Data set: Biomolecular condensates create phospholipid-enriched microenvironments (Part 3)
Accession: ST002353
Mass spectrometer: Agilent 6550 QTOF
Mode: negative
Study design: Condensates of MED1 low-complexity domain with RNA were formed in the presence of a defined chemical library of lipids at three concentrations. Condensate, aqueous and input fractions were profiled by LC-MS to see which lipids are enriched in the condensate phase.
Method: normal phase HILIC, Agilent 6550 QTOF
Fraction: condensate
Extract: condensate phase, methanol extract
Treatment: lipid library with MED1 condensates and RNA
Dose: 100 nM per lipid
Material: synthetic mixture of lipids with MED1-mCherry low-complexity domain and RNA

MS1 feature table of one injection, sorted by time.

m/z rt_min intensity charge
151.076 27.13 1.0e4 -
192.016 27.18 1.6e4 -
308.194 27.18 9.4e3 -
636.085 27.20 1.1e4 -
180.991 27.20 1.0e4 -
275.056 27.21 1.2e4 -
234.082 27.21 9.3e3 -
326.992 27.23 1.3e4 -
294.984 27.23 1.2e4 -
355.025 27.25 9.4e3 -
164.041 27.26 1.1e4 -
153.013 27.31 9.9e3 -
192.030 27.33 2.5e4 -
188.025 27.33 1.3e4 -
463.116 27.33 9.9e3 -
252.005 27.34 1.1e4 -
347.003 27.36 1.1e4 -
132.036 27.36 1.1e4 -
369.192 27.36 1.0e4 -
279.159 27.36 9.5e3 -
308.999 27.38 9.6e3 -
209.028 27.49 1.6e4 -
207.010 27.49 1.1e4 -
187.063 27.49 1.0e4 -
202.999 27.53 1.1e4 -
115.076 27.59 1.1e4 -
256.236 27.61 1.3e4 -
326.992 27.68 1.2e4 -
141.092 27.68 1.2e4 -
163.040 27.76 1.2e4 -
294.984 27.82 1.2e4 -
192.015 27.84 1.5e4 -
354.031 27.84 1.1e4 -
295.155 27.86 1.2e4 -
972.139 27.92 1.1e4 -
295.155 28.04 1.2e4 -
294.984 28.04 1.2e4 -
157.089 28.06 1.1e4 -
174.039 28.11 1.5e4 -
326.992 28.12 1.2e4 -
1035.992 28.14 1.8e4 -
226.992 28.14 1.4e4 -
192.030 28.16 2.3e4 -
192.016 28.34 1.5e4 -
118.023 28.34 1.5e4 -
188.025 28.34 1.2e4 -
265.180 28.34 1.2e4 -
120.035 28.39 1.3e4 -
192.030 28.49 2.1e4 -
257.139 28.49 1.3e4 -
192.034 28.62 2.0e4 -
192.016 28.62 1.4e4 -
303.054 28.68 1.2e4 -
159.066 28.92 1.3e4 -
